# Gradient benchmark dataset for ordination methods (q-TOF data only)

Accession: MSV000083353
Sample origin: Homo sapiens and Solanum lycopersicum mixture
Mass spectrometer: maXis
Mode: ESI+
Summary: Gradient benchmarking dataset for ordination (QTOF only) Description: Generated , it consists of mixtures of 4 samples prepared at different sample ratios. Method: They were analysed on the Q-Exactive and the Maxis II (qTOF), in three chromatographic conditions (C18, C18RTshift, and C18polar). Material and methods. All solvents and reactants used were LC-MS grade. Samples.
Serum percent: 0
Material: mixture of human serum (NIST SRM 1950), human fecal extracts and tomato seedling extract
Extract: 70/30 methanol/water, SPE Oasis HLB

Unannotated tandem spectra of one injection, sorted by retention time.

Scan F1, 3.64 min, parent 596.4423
84.0821=109
95.0852=118
137.1334=184
144.0999=291
149.1323=125
163.1474=109
180.1012=312
304.1399=383
306.1562=999
307.1587=224

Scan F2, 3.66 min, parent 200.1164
106.0650=230
107.0708=116
108.0439=245
109.0515=999
110.0542=42
185.0808=99
198.0910=39

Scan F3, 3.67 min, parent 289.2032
199.0846=613
213.1050=669
214.1081=226
228.1259=750
229.1339=471
243.1504=925
244.1553=216
257.1634=407
258.1732=999
259.1449=599

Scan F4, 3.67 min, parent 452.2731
130.0656=101
135.1138=87
160.0750=999
161.0815=95
171.1166=82
180.1003=102
253.1988=122
281.2228=80
381.3157=187
399.3252=116

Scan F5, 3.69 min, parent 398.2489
109.1019=126
120.0811=134
133.9693=115
148.0873=122
183.1710=134
226.2166=150
257.2108=999
258.2155=174
396.2965=174
396.3271=182

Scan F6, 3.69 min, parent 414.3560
159.1181=174
161.1320=999
253.1978=292
255.2097=214
271.2061=979
272.2101=175
273.2223=200
396.3264=691
397.3298=270
398.3358=140

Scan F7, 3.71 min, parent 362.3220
91.0537=432
92.0561=41
119.0855=40
136.1046=35
270.2436=999
271.2466=174
339.2235=57
355.6784=30
359.2533=30

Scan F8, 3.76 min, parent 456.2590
147.0803=508
149.0964=429
159.0810=160
161.0954=268
165.0925=203
187.1137=287
189.1270=120
285.1840=271
303.1970=999
304.2013=316

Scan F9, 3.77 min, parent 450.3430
158.0806=294
161.1323=287
175.1465=385
187.1474=336
201.1623=625
215.1802=324
229.1963=270
321.2594=417
339.2690=999
414.2995=769

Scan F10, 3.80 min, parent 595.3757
180.1018=999
181.1055=101
303.1721=153
304.1714=43
470.2654=74

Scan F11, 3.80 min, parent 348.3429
91.0405=116
91.0535=313
119.0844=466
120.0860=78
180.1026=57
217.0731=56
228.2324=140
240.2701=75
256.2640=999
257.2653=239

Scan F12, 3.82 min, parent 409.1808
109.1001=536
119.0858=649
135.1195=480
137.0823=321
153.0881=339
180.0630=346
187.1455=332
213.1634=430
289.1032=999
339.2262=413

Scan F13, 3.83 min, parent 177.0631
101.9476=52
108.0209=50
111.0427=123
121.0284=421
122.0335=59
149.0229=999
150.0305=122

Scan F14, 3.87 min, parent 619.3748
202.0842=599
315.1691=999
316.1718=168
327.1689=261
393.9713=173
455.9886=174
475.9940=175
477.9917=316
540.0075=915
558.0172=293

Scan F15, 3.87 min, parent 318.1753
134.0933=121
137.0542=89
180.1009=999
181.1066=118
206.0482=153
224.0629=252
225.0574=81
240.0551=122
242.0706=740
243.0752=106

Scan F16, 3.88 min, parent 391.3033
147.1162=311
159.1172=237
161.1329=225
199.1475=238
201.1643=360
215.1805=999
216.1837=254
309.2585=358
327.2693=540
355.2622=306

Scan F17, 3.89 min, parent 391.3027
145.1010=188
147.1174=241
159.1171=200
199.1481=214
201.1639=320
213.1647=257
215.1800=999
309.2578=212
327.2697=387
355.2631=185

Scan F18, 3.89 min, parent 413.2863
105.0698=723
145.1010=600
159.1163=999
173.1348=600
187.1510=727
215.1784=996
255.2099=696
271.2231=937
294.2461=886
321.2507=651

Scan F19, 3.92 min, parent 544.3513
162.1119=440
209.1319=328
213.1633=501
218.0820=292
227.1426=354
236.0931=500
319.2413=416
337.2531=999
490.2969=873
491.3003=538

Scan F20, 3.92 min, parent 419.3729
130.0635=999
131.0669=120
147.1146=96
229.1346=484
230.1370=135
273.1649=86
289.1538=645
290.1577=133
301.1552=458
302.1599=102

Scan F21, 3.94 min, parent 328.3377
123.0447=184
170.1546=259
175.0399=999
184.2004=179
185.0591=241
186.1491=306
186.2230=820
187.1501=296
188.1632=992
213.0534=173

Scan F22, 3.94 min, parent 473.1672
149.0950=478
159.1156=424
161.1324=430
173.1300=739
175.1487=999
189.1645=788
201.1623=558
203.1804=532
205.1585=942
407.3310=482

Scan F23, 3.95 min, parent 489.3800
175.1469=219
177.1629=292
187.1475=400
189.1638=572
201.1635=696
205.1588=999
207.1751=220
219.1741=445
407.3314=502
425.3380=206

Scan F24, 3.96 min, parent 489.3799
159.1158=216
161.1327=216
175.1487=217
177.1638=270
187.1486=355
189.1634=565
201.1641=686
205.1588=999
219.1745=484
407.3316=471

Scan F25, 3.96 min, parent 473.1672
145.1024=709
161.1321=537
163.1492=436
173.1348=532
175.1475=590
177.1617=926
187.1479=846
201.1631=999
203.1760=531
205.1577=931

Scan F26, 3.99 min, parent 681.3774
137.0896=34
141.0939=31
180.1064=31
243.0881=261
377.1423=235
378.1559=999
379.1533=246
380.1549=39
446.2477=32
564.2787=55

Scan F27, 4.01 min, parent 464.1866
149.0975=523
151.0743=360
161.1043=350
256.1242=598
257.1288=381
258.1424=355
270.1414=999
282.1396=591
297.1649=389
386.1873=512

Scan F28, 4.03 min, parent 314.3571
129.0704=106
156.1791=73
157.0988=91
174.1865=358
184.2067=89
186.1301=70
186.2209=999
187.2267=124
192.1613=73
312.2293=118

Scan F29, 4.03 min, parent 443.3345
133.1027=96
151.0761=999
152.0797=91
159.1163=98
189.1235=115
189.1609=94
191.1070=369
201.1672=106
205.1240=106
322.2707=146

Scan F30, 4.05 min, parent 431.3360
133.0642=999
134.0689=141
147.1163=147
159.1153=175
253.1969=347
255.2094=119
271.2051=654
272.2079=143
281.2253=118
289.2161=236
